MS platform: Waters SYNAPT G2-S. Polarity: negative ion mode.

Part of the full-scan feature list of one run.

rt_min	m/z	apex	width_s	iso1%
10.03	635.439	6.3e2	11	-
10.03	854.494	5.9e2	9	-
10.03	321.229	5.5e2	17	-
10.03	830.505	5.4e2	20	-
10.03	734.472	5.3e2	27	-
10.03	680.338	4.5e2	13	-
10.03	578.344	4.3e2	4	-
10.03	549.402	4.2e2	8	-
10.05	493.261	2.2e3	11	30
10.05	433.214	1.4e3	12	27
10.05	828.476	1.3e3	21	-
10.05	505.269	7.3e2	10	-
10.05	924.497	5.6e2	10	-
10.05	403.199	5.5e2	12	-
10.05	894.547	4.9e2	12	-
10.07	541.268	3.0e3	8	37
10.07	602.215	2.6e3	4	-
10.07	856.505	2.3e3	21	-
10.07	297.243	2.1e3	6	-
10.07	787.469	2.0e3	9	49
10.07	570.278	1.9e3	4	-
10.07	615.345	1.5e3	7	-
10.07	1064.471	1.5e3	9	69
10.07	558.258	1.4e3	6	-
10.07	787.506	1.3e3	13	-
10.07	992.543	1.1e3	13	-
10.07	613.199	1.0e3	6	46
10.07	1051.496	7.9e2	17	-
10.07	715.361	6.9e2	22	-
10.07	637.453	6.2e2	18	-
10.07	349.206	5.5e2	11	-
10.07	982.512	5.1e2	7	-
10.07	970.498	5.1e2	10	-
10.07	818.547	4.4e2	9	-
10.07	533.292	4.2e2	15	-
10.10	969.548	2.8e3	7	82
10.10	313.238	2.0e3	6	-
10.10	572.295	1.4e3	5	-
10.10	624.423	1.1e3	11	-
10.10	748.480	9.5e2	8	-
10.10	283.110	8.4e2	25	-
10.10	668.310	7.8e2	12	61
10.10	403.205	5.6e2	14	-
10.10	866.550	4.4e2	19	-
10.11	662.274	3.4e3	5	-
10.11	597.395	1.0e3	9	-
10.11	554.312	7.0e2	5	-
10.11	709.353	5.3e2	23	-
10.11	913.503	4.7e2	7	-
10.11	726.382	4.5e2	13	-
10.11	787.387	4.4e2	14	-
10.11	708.443	4.1e2	7	-
10.13	767.466	1.6e3	4	-
10.13	598.335	7.5e2	6	-
10.13	701.247	5.5e2	4	-
10.13	794.495	4.7e2	25	-
10.15	699.243	4.6e3	5	-
10.15	948.548	4.0e3	5	63
10.15	526.292	2.9e3	4	-
10.15	425.256	2.2e3	12	-
10.15	196.038	1.2e3	4	-
10.15	134.895	1.1e3	4	-
10.15	214.048	5.8e2	4	-
10.15	821.406	4.5e2	22	-
10.16	953.559	1.5e3	4	-
10.16	546.279	1.3e3	5	-
10.16	876.559	4.1e2	11	-
10.18	409.234	1.3e3	11	34
10.18	609.322	8.8e2	8	-
10.18	548.296	6.4e2	11	-
10.18	802.518	5.6e2	11	-
10.18	843.556	4.8e2	7	-
10.20	557.319	2.9e3	5	30
10.20	435.250	2.4e3	4	19
10.20	610.264	2.1e3	5	25
10.20	584.354	2.0e3	5	-
10.20	532.299	1.9e3	5	34
10.20	224.069	1.8e3	4	-
10.20	560.298	1.3e3	8	-
10.20	653.299	1.2e3	13	-
10.20	528.286	1.2e3	5	-
10.20	1107.587	1.1e3	4	-
10.20	772.508	7.8e2	9	-
10.20	242.079	7.8e2	4	-
10.20	391.225	7.6e2	5	-
10.20	765.382	7.0e2	13	-
10.20	441.218	6.6e2	41	-
10.20	864.537	5.5e2	12	-
10.20	550.311	5.2e2	11	-
10.20	595.313	4.4e2	5	-
10.20	806.525	4.2e2	10	-
10.20	493.289	4.1e2	11	-
10.20	704.375	4.1e2	16	-
10.22	798.527	1.2e3	7	46
10.22	426.263	8.7e2	5	-
10.22	1103.646	7.4e2	4	-
10.22	775.950	6.9e2	4	100
10.22	513.306	6.5e2	7	-
10.22	1025.631	5.5e2	4	-
10.22	670.367	4.7e2	4	-
10.22	836.511	4.6e2	11	-
10.22	816.531	4.3e2	27	-
10.23	602.326	4.1e3	21	-
10.23	608.317	3.0e3	8	-
10.23	994.624	2.7e3	4	50
10.23	800.543	2.4e3	7	54
10.23	812.543	2.4e3	5	-
10.23	860.543	2.2e3	6	42
10.23	466.292	2.1e3	7	-
10.23	1094.648	2.0e3	7	58
10.23	634.332	1.4e3	6	-
10.23	469.282	1.1e3	12	31
10.23	814.552	1.0e3	7	-
10.23	754.376	8.3e2	10	69
10.23	669.295	6.6e2	13	-
10.23	680.245	6.4e2	8	-
10.23	278.188	6.2e2	10	-
10.25	596.391	3.3e3	17	-
10.25	748.474	1.1e3	6	-
10.25	600.411	5.3e2	6	-
10.25	511.291	4.9e2	11	-
10.25	774.490	4.9e2	18	-
10.28	457.250	3.5e3	44	47
10.28	739.235	2.7e3	6	-
10.28	541.268	2.6e3	9	41
10.28	593.301	2.1e3	13	47
10.28	536.370	1.7e3	10	33
10.28	502.292	1.3e3	5	-
10.28	304.203	1.2e3	15	-
10.28	609.423	1.1e3	7	-
10.28	787.469	1.0e3	5	-
10.28	725.384	9.8e2	20	-
10.28	599.282	8.2e2	12	-
10.28	407.186	6.8e2	5	-
10.28	635.434	5.9e2	5	-
10.28	600.597	5.2e2	10	-
10.28	474.162	5.2e2	9	-
10.28	657.277	4.2e2	7	-
10.30	494.360	2.2e3	8	25
10.30	801.483	1.5e3	6	46
10.30	599.351	1.2e3	20	-
10.30	194.906	1.2e3	10	-
10.30	558.258	1.0e3	5	-
10.30	557.335	9.0e2	6	-
10.30	513.311	7.4e2	6	-
10.30	474.250	5.8e2	14	-
10.30	584.231	5.5e2	8	-
10.30	641.192	4.6e2	5	-
10.30	549.400	4.4e2	16	-
10.31	594.339	3.2e3	4	-
10.31	508.301	7.8e2	8	-
10.31	1199.637	6.3e2	5	-
10.31	667.389	5.9e2	43	-
10.31	793.410	5.3e2	56	-
10.31	359.185	4.2e2	20	-
10.31	769.375	4.1e2	15	-
10.33	1100.594	3.7e3	5	50
10.33	973.621	3.0e3	5	59
10.33	618.209	2.6e3	5	52
10.33	860.412	2.0e3	9	61
10.33	974.561	1.9e3	4	50
10.33	134.895	1.8e3	4	-
10.33	840.483	1.4e3	6	-
10.33	792.479	1.1e3	5	-
10.33	515.288	9.3e2	5	-
10.33	482.292	7.7e2	20	-
10.33	600.425	6.1e2	24	-
10.33	737.383	5.0e2	16	-
10.35	628.344	3.4e3	6	35
10.35	900.659	2.5e3	4	68
10.35	608.354	2.2e3	5	-
10.35	806.495	2.1e3	6	-
10.35	479.263	1.9e3	4	-
10.35	753.379	1.6e3	21	67
10.35	622.334	1.0e3	8	-
10.35	269.212	9.0e2	8	-
10.35	770.497	7.5e2	5	-
10.35	743.240	7.2e2	6	-
10.35	562.250	6.5e2	4	-
10.35	422.228	6.1e2	11	-
10.35	586.312	5.8e2	17	-
10.35	419.255	5.5e2	29	-
10.35	885.416	5.2e2	34	-
10.35	474.339	5.1e2	20	-
10.35	519.276	4.8e2	6	-
10.35	666.359	4.7e2	6	-
10.35	600.577	4.6e2	11	-
10.35	697.250	4.2e2	8	-
10.35	474.234	4.1e2	32	-
10.36	351.220	3.5e3	13	20
10.36	489.275	3.4e3	20	-
10.36	414.263	2.8e3	3	-
10.36	779.502	7.6e2	38	-
10.36	603.329	7.4e2	21	-
10.36	874.538	6.9e2	63	67
10.36	600.371	6.9e2	12	-
10.36	600.457	6.1e2	11	-
10.36	321.241	5.8e2	7	-
10.36	722.472	5.7e2	11	-
10.36	965.518	5.4e2	9	-
10.36	333.246	5.4e2	19	-
10.36	315.048	5.3e2	19	-
10.38	528.307	3.6e3	4	29
10.38	417.216	2.3e3	17	-
10.38	504.308	2.2e3	4	-
10.38	536.205	1.3e3	3	-
10.38	846.524	1.2e3	31	61
10.38	541.293	1.0e3	4	-
10.38	686.352	5.6e2	18	-
10.38	840.541	4.7e2	8	-
10.38	118.927	4.5e2	9	-
10.38	812.508	4.3e2	21	-
10.38	890.462	4.2e2	7	-
10.38	829.482	4.2e2	26	-
10.40	438.297	3.7e3	5	-
10.40	994.626	3.6e3	6	66
10.40	860.543	3.6e3	5	62
10.40	1088.691	3.5e3	4	-
10.40	556.315	3.4e3	4	32
10.40	812.543	2.9e3	5	40
10.40	634.332	2.6e3	6	36
10.40	636.280	1.3e3	4	-
10.40	723.370	1.1e3	29	-
10.40	583.333	1.0e3	4	-
10.40	279.232	1.0e3	6	-
10.40	824.544	6.2e2	10	-
10.40	112.986	4.8e2	9	-
10.40	764.507	4.3e2	7	-
10.42	466.293	3.0e3	8	-
10.42	299.259	2.4e3	11	-
10.42	1120.662	2.0e3	6	63
10.42	317.213	1.3e3	6	-
10.42	578.310	6.1e2	6	-
10.42	816.538	4.9e2	18	-
10.43	592.359	4.1e3	5	-
10.43	390.267	3.5e3	13	28
10.43	524.296	2.2e3	22	-
10.43	492.308	1.3e3	4	-
10.43	926.483	6.9e2	6	-
10.43	725.388	5.7e2	13	-
10.43	625.334	5.6e2	28	-
10.43	507.287	5.4e2	12	-
10.43	525.281	4.1e2	17	-
10.46	739.234	1.7e3	15	-
10.46	409.235	1.1e3	23	-
10.46	848.531	5.5e2	8	-
10.46	363.219	5.2e2	16	-
10.46	633.417	5.0e2	22	-
10.46	685.352	4.4e2	21	-
10.48	592.323	3.6e3	5	-
10.48	969.549	3.5e3	11	66
10.48	359.152	2.5e3	3	-
10.48	467.299	2.2e3	8	-
10.48	801.484	1.7e3	15	-
10.48	490.279	1.2e3	15	-
10.48	558.258	1.1e3	13	-
10.48	635.438	7.9e2	17	-
10.48	724.373	6.8e2	24	-
10.48	924.488	5.3e2	42	-
10.48	300.262	4.6e2	11	-
10.48	641.195	4.5e2	6	-
10.48	519.270	4.2e2	11	-
10.50	636.222	1.7e3	5	-
10.50	373.202	1.7e3	30	-
10.50	554.308	1.4e3	5	-
10.50	927.519	8.9e2	17	93
10.50	604.284	6.7e2	5	-
10.50	418.216	5.4e2	10	-
10.50	168.989	5.4e2	29	-
10.50	648.349	4.5e2	20	-
10.50	459.259	4.5e2	23	-
10.50	688.379	4.4e2	23	-
10.50	614.202	4.2e2	9	-
10.51	804.412	3.9e3	5	38
10.51	205.159	2.1e3	4	-
10.51	538.313	1.3e3	4	-
10.51	542.272	9.6e2	22	-
10.51	992.542	9.2e2	32	-
10.51	638.366	7.4e2	7	-
10.51	882.522	6.5e2	14	-
10.51	473.252	5.8e2	13	-
10.51	474.317	5.5e2	35	-
10.51	714.353	5.0e2	34	-
10.51	650.364	4.2e2	39	-
10.53	634.369	3.0e3	4	30
10.53	321.210	2.8e3	19	21
10.53	712.400	1.1e3	5	33
10.53	473.311	9.5e2	42	-
10.53	524.335	9.3e2	7	-
10.53	802.485	7.3e2	19	60
10.53	474.203	5.0e2	8	-
10.53	927.423	4.1e2	14	-
10.53	473.372	4.1e2	12	-
10.53	739.399	4.1e2	29	-
10.55	564.328	3.8e3	6	30
10.55	395.246	1.8e3	14	26
10.55	405.140	1.3e3	27	32
10.55	696.279	1.1e3	5	-
10.55	719.243	9.1e2	13	55
10.55	604.233	8.4e2	3	-
10.55	582.336	4.7e2	8	-
10.55	307.264	4.4e2	7	-
10.56	462.296	2.4e3	5	32
10.56	365.269	2.3e3	4	-
10.56	417.209	1.3e3	6	-
10.56	722.459	8.9e2	20	-
10.56	508.336	5.7e2	6	-
10.56	644.314	4.8e2	11	-
10.58	713.349	1.3e3	27	-
10.58	267.115	6.6e2	45	-
10.58	474.251	5.7e2	17	-
10.58	802.520	5.3e2	14	-
10.58	927.511	5.2e2	9	-
10.58	473.245	4.4e2	11	-
10.58	669.331	4.2e2	7	-
10.60	299.259	3.6e3	4	-
10.60	534.280	2.0e3	4	-
10.60	464.313	1.7e3	4	-
10.60	269.248	1.4e3	9	-
10.60	662.439	1.2e3	12	49
10.60	742.284	9.7e2	5	-
10.60	445.132	9.5e2	21	-
10.60	734.472	5.0e2	25	-
10.60	926.430	4.4e2	6	-
10.62	532.340	3.5e3	5	26
10.62	297.243	3.3e3	7	-
10.62	550.313	2.8e3	5	-
10.62	511.303	1.7e3	23	32
10.62	867.495	1.0e3	10	-
10.62	613.197	7.5e2	21	-
10.62	993.546	6.9e2	19	-
10.62	641.194	5.8e2	14	-
10.62	660.349	4.7e2	13	-
10.64	902.511	2.0e3	44	57
10.64	778.498	1.2e3	16	50
10.64	216.854	1.1e3	39	-
10.64	804.515	8.4e2	37	-
10.64	487.270	6.8e2	16	-
10.64	571.212	5.6e2	30	-
10.64	565.337	5.0e2	8	-
10.64	806.524	4.8e2	11	-
10.64	852.492	4.3e2	18	-
10.66	573.414	1.6e3	8	35
10.66	439.273	1.1e3	15	-
10.66	299.201	1.1e3	6	-
10.66	483.298	8.9e2	15	-
10.66	662.238	7.2e2	5	-
10.66	683.338	6.0e2	22	-
10.66	374.205	4.9e2	20	-
10.66	888.418	4.9e2	10	-
10.68	626.275	4.4e3	5	38
10.68	562.313	3.0e3	6	33
10.68	578.344	2.4e3	6	29
10.68	814.560	1.3e3	4	-
10.68	489.280	7.8e2	12	-
10.68	710.294	6.9e2	4	-
10.68	892.530	6.7e2	57	-
10.68	580.359	6.7e2	7	-
10.68	885.416	6.6e2	20	-
10.68	926.478	4.3e2	11	-
10.70	552.366	4.0e3	5	31
10.70	299.258	3.6e3	4	-
10.70	492.345	3.2e3	5	37
10.70	522.318	1.8e3	23	-
10.70	698.357	1.1e3	29	36
10.70	694.426	5.6e2	10	-
10.71	856.506	2.3e3	44	45
10.71	575.209	1.2e3	27	-
10.71	652.380	9.4e2	5	-
10.71	533.290	7.9e2	23	-
10.71	868.505	7.4e2	12	-
10.71	665.384	7.3e2	4	-
10.71	828.493	5.9e2	7	-
10.71	471.276	5.3e2	15	-
10.73	479.219	3.1e3	3	-
10.73	1064.473	1.5e3	38	55
10.73	917.531	1.4e3	8	-
10.73	324.254	9.3e2	4	-
10.73	468.304	8.0e2	29	-
10.73	826.556	7.3e2	12	62
10.73	590.344	7.2e2	8	-
10.73	794.405	6.6e2	8	-
10.73	407.219	6.0e2	24	-
10.73	868.527	5.5e2	13	-
10.73	618.336	5.0e2	9	-
10.73	983.520	4.7e2	31	-
10.75	492.309	2.2e3	5	-
10.75	854.492	1.9e3	29	57
10.75	650.364	1.7e3	9	42
10.75	606.340	1.2e3	9	-
10.75	335.226	1.0e3	17	21
10.75	884.416	9.3e2	10	-
10.75	607.381	6.8e2	5	-
10.75	580.326	5.5e2	10	-
10.75	889.439	5.1e2	30	-
10.75	821.405	4.6e2	22	-
10.75	904.517	4.5e2	35	-
10.76	834.506	3.5e3	27	52
10.76	353.215	8.6e2	38	-
10.76	748.488	7.0e2	34	-
